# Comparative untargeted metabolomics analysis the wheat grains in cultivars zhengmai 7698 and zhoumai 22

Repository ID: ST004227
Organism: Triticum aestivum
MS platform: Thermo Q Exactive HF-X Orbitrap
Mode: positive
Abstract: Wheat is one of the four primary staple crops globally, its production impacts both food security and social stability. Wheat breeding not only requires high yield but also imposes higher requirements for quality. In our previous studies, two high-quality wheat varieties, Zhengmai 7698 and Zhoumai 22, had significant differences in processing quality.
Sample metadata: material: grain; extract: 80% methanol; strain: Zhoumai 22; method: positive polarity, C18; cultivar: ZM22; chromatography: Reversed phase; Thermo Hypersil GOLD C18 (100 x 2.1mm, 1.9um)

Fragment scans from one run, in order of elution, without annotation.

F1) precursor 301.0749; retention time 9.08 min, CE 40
| m/z | rel. int. |
|---|---|
| 214.273 | 100 |
| 245.079 | 22 |

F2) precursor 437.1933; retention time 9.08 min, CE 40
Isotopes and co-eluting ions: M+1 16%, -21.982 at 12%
| m/z | rel. int. |
|---|---|
| 56.966 | 3 |
| 176.992 | 2 |
| 214.989 | 3 |
| 215.015 | 5 |
| 269.037 | 2 |
| 300.975 | 2 |
| 317.179 | 25 |
| 335.190 | 6 |
| 391.216 | 5 |
| 437.193 | 100 |

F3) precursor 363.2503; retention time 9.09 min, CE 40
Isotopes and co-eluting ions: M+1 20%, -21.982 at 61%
| m/z | rel. int. |
|---|---|
| 84.960 | 4 |
| 90.977 | 33 |
| 158.964 | 17 |
| 226.951 | 12 |
| 281.160 | 2 |
| 300.953 | 2 |
| 317.199 | 3 |
| 335.209 | 14 |
| 349.171 | 2 |
| 363.249 | 100 |

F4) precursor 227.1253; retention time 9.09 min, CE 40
| m/z | rel. int. |
|---|---|
| 90.977 | 100 |
| 158.964 | 17 |
| 227.124 | 14 |

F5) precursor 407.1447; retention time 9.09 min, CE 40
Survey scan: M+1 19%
| m/z | rel. int. |
|---|---|
| 142.939 | 29 |
| 339.158 | 100 |
| 340.161 | 10 |

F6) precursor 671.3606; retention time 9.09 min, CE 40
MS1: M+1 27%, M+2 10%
| m/z | rel. int. |
|---|---|
| 57.071 | 6 |
| 67.055 | 2 |
| 69.034 | 3 |
| 71.086 | 3 |
| 81.070 | 2 |
| 95.086 | 3 |
| 109.028 | 3 |
| 300.978 | 4 |
| 583.396 | 2 |
| 671.360 | 100 |

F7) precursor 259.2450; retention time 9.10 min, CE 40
| m/z | rel. int. |
|---|---|
| 59.032 | 62 |
| 73.047 | 36 |
| 75.027 | 35 |
| 77.042 | 36 |
| 91.058 | 48 |
| 93.037 | 35 |
| 105.073 | 24 |
| 213.936 | 33 |
| 227.053 | 23 |
| 245.230 | 100 |

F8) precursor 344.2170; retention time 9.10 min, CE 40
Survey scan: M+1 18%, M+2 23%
| m/z | rel. int. |
|---|---|
| 90.977 | 100 |
| 204.240 | 4 |
| 276.230 | 38 |
| 300.975 | 11 |

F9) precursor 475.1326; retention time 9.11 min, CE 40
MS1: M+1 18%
| m/z | rel. int. |
|---|---|
| 57.071 | 5 |
| 90.977 | 7 |
| 120.966 | 6 |
| 142.939 | 31 |
| 164.008 | 9 |
| 313.273 | 8 |
| 339.157 | 100 |
| 340.159 | 6 |
| 407.145 | 22 |
| 433.232 | 11 |

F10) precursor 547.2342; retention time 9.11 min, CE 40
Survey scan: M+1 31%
| m/z | rel. int. |
|---|---|
| 136.931 | 78 |
| 154.942 | 81 |
| 172.952 | 46 |
| 210.967 | 24 |
| 228.979 | 38 |
| 319.195 | 73 |
| 337.205 | 49 |
| 455.186 | 33 |
| 473.197 | 64 |
| 547.234 | 100 |

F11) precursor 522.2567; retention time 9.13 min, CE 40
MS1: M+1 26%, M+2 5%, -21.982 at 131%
| m/z | rel. int. |
|---|---|
| 124.938 | 26 |
| 142.948 | 5 |
| 198.974 | 100 |
| 216.985 | 11 |
| 461.203 | 5 |
| 522.257 | 90 |

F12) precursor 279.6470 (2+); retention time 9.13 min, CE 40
| m/z | rel. int. |
|---|---|
| 67.055 | 34 |
| 81.071 | 50 |
| 95.086 | 40 |
| 129.525 | 35 |
| 157.538 | 27 |
| 184.074 | 33 |
| 240.100 | 32 |
| 262.225 | 46 |
| 279.647 | 100 |
| 319.194 | 29 |

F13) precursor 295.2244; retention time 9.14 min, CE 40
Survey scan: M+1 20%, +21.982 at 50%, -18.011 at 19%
| m/z | rel. int. |
|---|---|
| 90.977 | 61 |
| 158.964 | 28 |
| 226.951 | 13 |
| 295.224 | 100 |

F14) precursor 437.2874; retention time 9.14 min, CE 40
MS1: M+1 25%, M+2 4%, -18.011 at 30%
| m/z | rel. int. |
|---|---|
| 90.977 | 1 |
| 176.993 | 2 |
| 300.941 | 1 |
| 300.983 | 1 |
| 303.123 | 1 |
| 317.179 | 3 |
| 335.189 | 1 |
| 391.217 | 1 |
| 437.288 | 100 |

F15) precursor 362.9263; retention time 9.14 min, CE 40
| m/z | rel. int. |
|---|---|
| 56.966 | 6 |
| 84.960 | 18 |
| 90.977 | 100 |
| 158.964 | 55 |
| 215.094 | 5 |
| 226.951 | 39 |
| 280.158 | 8 |
| 316.195 | 13 |
| 334.205 | 52 |
| 335.208 | 21 |

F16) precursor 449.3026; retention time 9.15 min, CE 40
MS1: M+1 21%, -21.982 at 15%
| m/z | rel. int. |
|---|---|
| 124.938 | 5 |
| 136.931 | 5 |
| 142.948 | 1 |
| 154.942 | 4 |
| 172.953 | 2 |
| 210.968 | 2 |
| 228.978 | 1 |
| 300.943 | 2 |
| 300.985 | 2 |
| 449.302 | 100 |

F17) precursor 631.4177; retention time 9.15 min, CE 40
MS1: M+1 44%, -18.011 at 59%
| m/z | rel. int. |
|---|---|
| 81.070 | 6 |
| 171.010 | 6 |
| 248.102 | 5 |
| 300.963 | 18 |
| 419.239 | 12 |
| 454.706 | 5 |
| 488.303 | 6 |
| 571.360 | 100 |
| 572.361 | 9 |
| 585.533 | 11 |

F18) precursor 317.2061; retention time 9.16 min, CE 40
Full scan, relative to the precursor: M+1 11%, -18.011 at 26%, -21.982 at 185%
| m/z | rel. int. |
|---|---|
| 62.982 | 38 |
| 104.993 | 2 |
| 214.210 | 5 |
| 300.968 | 2 |
| 317.207 | 100 |

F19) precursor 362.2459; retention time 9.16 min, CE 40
| m/z | rel. int. |
|---|---|
| 56.966 | 24 |
| 84.960 | 30 |
| 90.977 | 100 |
| 158.964 | 55 |
| 226.952 | 39 |
| 280.158 | 11 |
| 316.195 | 25 |
| 334.205 | 81 |
| 348.222 | 14 |
| 350.237 | 20 |

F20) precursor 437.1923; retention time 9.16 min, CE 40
| m/z | rel. int. |
|---|---|
| 176.993 | 2 |
| 300.954 | 4 |
| 317.179 | 4 |
| 335.188 | 3 |
| 391.215 | 1 |
| 437.196 | 100 |

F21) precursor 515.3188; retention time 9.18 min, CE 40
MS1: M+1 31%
| m/z | rel. int. |
|---|---|
| 104.107 | 2 |
| 136.932 | 1 |
| 154.942 | 1 |
| 172.952 | 1 |
| 203.053 | 1 |
| 213.755 | 5 |
| 362.236 | 1 |
| 457.231 | 1 |
| 460.214 | 1 |
| 515.319 | 100 |

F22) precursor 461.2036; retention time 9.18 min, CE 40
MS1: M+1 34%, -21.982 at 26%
| m/z | rel. int. |
|---|---|
| 124.938 | 8 |
| 180.964 | 1 |
| 198.975 | 1 |
| 429.373 | 1 |
| 461.204 | 100 |

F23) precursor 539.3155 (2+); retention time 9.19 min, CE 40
| m/z | rel. int. |
|---|---|
| 86.097 | 13 |
| 104.107 | 69 |
| 180.957 | 5 |
| 184.074 | 5 |
| 319.195 | 7 |
| 337.205 | 3 |
| 473.198 | 3 |
| 502.331 | 5 |
| 509.777 | 5 |
| 539.317 | 100 |

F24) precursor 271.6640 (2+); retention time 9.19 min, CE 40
| m/z | rel. int. |
|---|---|
| 67.055 | 14 |
| 81.070 | 14 |
| 104.107 | 50 |
| 140.543 | 20 |
| 149.549 | 100 |
| 150.050 | 16 |
| 156.556 | 16 |
| 158.554 | 14 |
| 240.100 | 16 |
| 280.079 | 17 |

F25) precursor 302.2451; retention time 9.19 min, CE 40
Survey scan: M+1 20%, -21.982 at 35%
| m/z | rel. int. |
|---|---|
| 300.942 | 1 |
| 300.985 | 2 |
| 302.245 | 100 |
| 302.288 | 1 |

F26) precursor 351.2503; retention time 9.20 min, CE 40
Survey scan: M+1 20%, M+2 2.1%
| m/z | rel. int. |
|---|---|
| 56.966 | 3 |
| 71.952 | 1 |
| 110.976 | 1 |
| 128.986 | 1 |
| 300.957 | 3 |
| 319.194 | 14 |
| 320.199 | 1 |
| 337.204 | 11 |
| 338.210 | 1 |
| 351.251 | 100 |

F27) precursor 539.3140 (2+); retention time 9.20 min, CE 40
| m/z | rel. int. |
|---|---|
| 86.097 | 18 |
| 104.107 | 100 |
| 180.957 | 5 |
| 184.074 | 8 |
| 319.195 | 10 |
| 473.196 | 5 |
| 502.329 | 8 |
| 509.776 | 8 |
| 539.315 | 97 |
| 974.521 | 5 |

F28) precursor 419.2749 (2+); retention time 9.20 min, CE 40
| m/z | rel. int. |
|---|---|
| 86.097 | 6 |
| 104.107 | 12 |
| 112.991 | 7 |
| 129.524 | 14 |
| 148.532 | 16 |
| 157.538 | 24 |
| 184.073 | 14 |
| 279.647 | 100 |
| 280.149 | 27 |
| 319.194 | 6 |

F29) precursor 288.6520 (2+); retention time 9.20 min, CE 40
| m/z | rel. int. |
|---|---|
| 90.977 | 100 |
| 104.107 | 23 |
| 149.549 | 13 |
| 150.050 | 11 |
| 184.074 | 23 |
| 213.445 | 12 |
| 220.935 | 65 |
| 240.100 | 12 |
| 272.160 | 18 |
| 272.659 | 11 |

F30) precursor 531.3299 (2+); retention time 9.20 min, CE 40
| m/z | rel. int. |
|---|---|
| 81.070 | 6 |
| 86.097 | 27 |
| 104.107 | 100 |
| 125.000 | 6 |
| 195.003 | 38 |
| 204.063 | 7 |
| 337.274 | 7 |
| 502.332 | 15 |
| 531.327 | 13 |
| 542.308 | 6 |

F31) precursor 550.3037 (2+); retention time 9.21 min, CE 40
| m/z | rel. int. |
|---|---|
| 86.097 | 11 |
| 104.107 | 100 |
| 203.008 | 13 |
| 262.081 | 6 |
| 319.194 | 10 |
| 337.205 | 5 |
| 601.160 | 4 |
| 893.402 | 21 |
| 894.406 | 7 |

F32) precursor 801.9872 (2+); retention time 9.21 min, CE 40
| m/z | rel. int. |
|---|---|
| 146.981 | 26 |
| 300.944 | 100 |
| 300.988 | 69 |
| 414.788 | 16 |
| 483.244 | 42 |
| 484.251 | 17 |
| 521.293 | 19 |
| 542.321 | 77 |
| 543.324 | 21 |
| 713.354 | 59 |

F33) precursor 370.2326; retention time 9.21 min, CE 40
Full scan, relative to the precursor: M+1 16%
| m/z | rel. int. |
|---|---|
| 73.047 | 22 |
| 90.977 | 99 |
| 91.058 | 23 |
| 268.978 | 10 |
| 285.010 | 22 |
| 300.982 | 5 |
| 302.245 | 100 |
| 303.249 | 8 |
| 355.070 | 25 |

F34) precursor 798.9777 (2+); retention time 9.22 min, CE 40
| m/z | rel. int. |
|---|---|
| 184.074 | 63 |
| 300.975 | 47 |
| 519.291 | 83 |
| 521.308 | 58 |
| 539.313 | 100 |
| 539.815 | 59 |
| 798.981 | 83 |
| 974.519 | 40 |
| 1493.844 | 51 |
| 1494.849 | 40 |

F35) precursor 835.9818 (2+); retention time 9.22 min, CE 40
| m/z | rel. int. |
|---|---|
| 146.982 | 86 |
| 300.944 | 52 |
| 300.987 | 36 |
| 483.249 | 50 |
| 542.322 | 100 |
| 652.539 | 36 |
| 710.042 | 19 |
| 710.162 | 16 |
| 776.523 | 63 |
| 777.532 | 17 |

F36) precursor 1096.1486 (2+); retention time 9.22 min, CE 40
| m/z | rel. int. |
|---|---|
| 171.841 | 11 |
| 295.824 | 15 |
| 300.963 | 100 |
| 483.247 | 46 |
| 542.322 | 48 |
| 543.315 | 12 |
| 710.188 | 25 |
| 1061.655 | 22 |

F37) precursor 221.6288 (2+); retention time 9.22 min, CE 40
| m/z | rel. int. |
|---|---|
| 58.066 | 82 |
| 67.055 | 38 |
| 81.070 | 86 |
| 90.977 | 46 |
| 93.070 | 12 |
| 95.086 | 100 |
| 109.102 | 56 |
| 121.101 | 19 |
| 123.117 | 24 |
| 203.179 | 18 |

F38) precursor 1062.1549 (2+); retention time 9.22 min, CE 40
| m/z | rel. int. |
|---|---|
| 146.982 | 18 |
| 216.083 | 5 |
| 337.275 | 6 |
| 483.248 | 52 |
| 484.252 | 9 |
| 542.322 | 100 |
| 543.325 | 24 |

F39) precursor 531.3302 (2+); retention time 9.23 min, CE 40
| m/z | rel. int. |
|---|---|
| 86.097 | 27 |
| 104.107 | 100 |
| 125.000 | 6 |
| 184.074 | 6 |
| 195.003 | 14 |
| 204.064 | 6 |
| 502.332 | 17 |
| 522.320 | 6 |
| 531.323 | 18 |
| 542.310 | 7 |

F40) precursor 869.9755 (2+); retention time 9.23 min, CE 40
| m/z | rel. int. |
|---|---|
| 146.981 | 10 |
| 214.082 | 100 |
| 285.650 | 8 |
| 300.938 | 15 |
| 300.980 | 20 |
| 337.935 | 8 |
| 360.322 | 7 |
| 483.242 | 16 |
| 542.320 | 21 |
| 1491.500 | 8 |

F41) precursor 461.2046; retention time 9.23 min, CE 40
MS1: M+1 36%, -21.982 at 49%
| m/z | rel. int. |
|---|---|
| 124.938 | 7 |
| 180.964 | 1 |
| 215.779 | 1 |
| 319.194 | 1 |
| 321.251 | 1 |
| 321.751 | 1 |
| 322.125 | 1 |
| 461.203 | 100 |

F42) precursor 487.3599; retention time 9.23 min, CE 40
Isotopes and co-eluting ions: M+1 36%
| m/z | rel. int. |
|---|---|
| 136.931 | 5 |
| 154.942 | 5 |
| 172.953 | 3 |
| 210.968 | 3 |
| 228.979 | 2 |
| 319.195 | 2 |
| 337.203 | 1 |
| 455.187 | 5 |
| 473.197 | 9 |
| 487.360 | 100 |

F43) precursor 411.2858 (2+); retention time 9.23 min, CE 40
| m/z | rel. int. |
|---|---|
| 86.097 | 44 |
| 104.107 | 56 |
| 149.549 | 100 |
| 271.658 | 86 |
| 272.159 | 36 |
| 319.195 | 44 |
| 320.243 | 29 |
| 337.205 | 32 |
| 411.286 | 31 |
| 502.330 | 52 |

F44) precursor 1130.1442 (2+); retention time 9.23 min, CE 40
| m/z | rel. int. |
|---|---|
| 213.423 | 15 |
| 337.273 | 9 |
| 483.248 | 86 |
| 484.251 | 17 |
| 542.321 | 100 |
| 543.325 | 18 |
| 980.532 | 20 |
| 981.534 | 11 |
| 1061.653 | 79 |
| 1062.657 | 45 |

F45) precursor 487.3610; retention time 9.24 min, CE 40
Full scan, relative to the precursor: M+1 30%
| m/z | rel. int. |
|---|---|
| 136.931 | 5 |
| 154.942 | 4 |
| 172.952 | 2 |
| 210.968 | 2 |
| 214.233 | 3 |
| 228.978 | 2 |
| 319.194 | 2 |
| 455.187 | 4 |
| 473.198 | 9 |
| 487.360 | 100 |

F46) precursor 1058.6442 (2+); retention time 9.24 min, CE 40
| m/z | rel. int. |
|---|---|
| 184.074 | 50 |
| 300.952 | 100 |
| 539.308 | 22 |
| 709.964 | 50 |
| 798.977 | 40 |
| 799.480 | 51 |
| 1058.647 | 64 |
| 1493.844 | 35 |
| 1494.839 | 44 |
| 2014.171 | 30 |

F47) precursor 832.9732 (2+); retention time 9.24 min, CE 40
| m/z | rel. int. |
|---|---|
| 146.982 | 20 |
| 153.174 | 14 |
| 187.341 | 15 |
| 233.193 | 15 |
| 283.019 | 85 |
| 300.955 | 100 |
| 483.249 | 27 |
| 542.322 | 27 |
| 710.012 | 37 |

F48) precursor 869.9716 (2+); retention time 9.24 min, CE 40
| m/z | rel. int. |
|---|---|
| 184.074 | 30 |
| 221.648 | 53 |
| 221.670 | 56 |
| 300.920 | 29 |
| 300.980 | 100 |
| 319.685 | 30 |
| 483.253 | 31 |
| 542.318 | 56 |
| 710.053 | 34 |
| 731.494 | 27 |

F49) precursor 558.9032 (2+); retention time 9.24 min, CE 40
| m/z | rel. int. |
|---|---|
| 81.070 | 24 |
| 86.097 | 26 |
| 95.086 | 26 |
| 104.107 | 97 |
| 214.244 | 22 |
| 263.237 | 53 |
| 279.647 | 100 |
| 280.263 | 51 |
| 319.194 | 26 |
| 499.222 | 28 |

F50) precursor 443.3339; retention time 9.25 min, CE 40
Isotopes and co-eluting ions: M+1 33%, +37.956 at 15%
| m/z | rel. int. |
|---|---|
| 67.055 | 1 |
| 81.070 | 1 |
| 125.000 | 2 |
| 163.016 | 2 |
| 214.222 | 2 |
| 261.131 | 1 |
| 280.151 | 1 |
| 319.194 | 2 |
| 337.206 | 1 |
| 443.334 | 100 |

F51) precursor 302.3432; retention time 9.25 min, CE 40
| m/z | rel. int. |
|---|---|
| 215.316 | 100 |

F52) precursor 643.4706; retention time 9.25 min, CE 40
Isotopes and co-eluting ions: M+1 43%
| m/z | rel. int. |
|---|---|
| 84.960 | 11 |
| 300.974 | 8 |
| 316.196 | 10 |
| 318.210 | 42 |
| 334.206 | 9 |
| 336.221 | 63 |
| 364.216 | 100 |
| 365.219 | 6 |

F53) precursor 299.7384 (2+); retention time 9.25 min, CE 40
| m/z | rel. int. |
|---|---|
| 55.055 | 7 |
| 56.966 | 5 |
| 159.609 | 81 |
| 160.111 | 16 |
| 168.614 | 100 |
| 169.116 | 21 |
| 175.622 | 14 |
| 177.620 | 6 |
| 180.122 | 5 |
| 299.739 | 53 |

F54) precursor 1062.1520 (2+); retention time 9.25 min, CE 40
| m/z | rel. int. |
|---|---|
| 146.982 | 17 |
| 300.964 | 6 |
| 337.273 | 7 |
| 483.248 | 52 |
| 484.249 | 9 |
| 542.321 | 100 |
| 543.324 | 23 |

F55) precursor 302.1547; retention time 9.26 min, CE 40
| m/z | rel. int. |
|---|---|
| 213.374 | 100 |
| 213.400 | 66 |

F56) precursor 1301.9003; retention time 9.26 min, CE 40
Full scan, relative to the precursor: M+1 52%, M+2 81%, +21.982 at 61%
| m/z | rel. int. |
|---|---|
| 98.985 | 4 |
| 104.107 | 18 |
| 125.000 | 22 |
| 184.074 | 100 |
| 520.340 | 17 |
| 782.568 | 28 |
| 1301.911 | 9 |

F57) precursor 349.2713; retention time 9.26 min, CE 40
| m/z | rel. int. |
|---|---|
| 109.991 | 5 |
| 316.195 | 10 |
| 318.210 | 51 |
| 319.230 | 10 |
| 321.246 | 47 |
| 322.242 | 13 |
| 334.205 | 12 |
| 336.221 | 100 |
| 339.257 | 6 |
| 349.274 | 28 |

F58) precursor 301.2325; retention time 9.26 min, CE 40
| m/z | rel. int. |
|---|---|
| 55.055 | 5 |
| 126.893 | 7 |
| 141.116 | 23 |
| 301.233 | 100 |

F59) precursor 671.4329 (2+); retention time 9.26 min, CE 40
| m/z | rel. int. |
|---|---|
| 104.107 | 100 |
| 163.016 | 14 |
| 180.957 | 16 |
| 214.340 | 42 |
| 300.959 | 12 |
| 319.195 | 17 |
| 502.328 | 25 |
| 503.332 | 13 |
| 504.340 | 13 |
| 671.443 | 36 |

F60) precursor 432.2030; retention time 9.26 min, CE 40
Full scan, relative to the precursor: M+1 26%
| m/z | rel. int. |
|---|---|
| 302.245 | 100 |
| 303.249 | 9 |
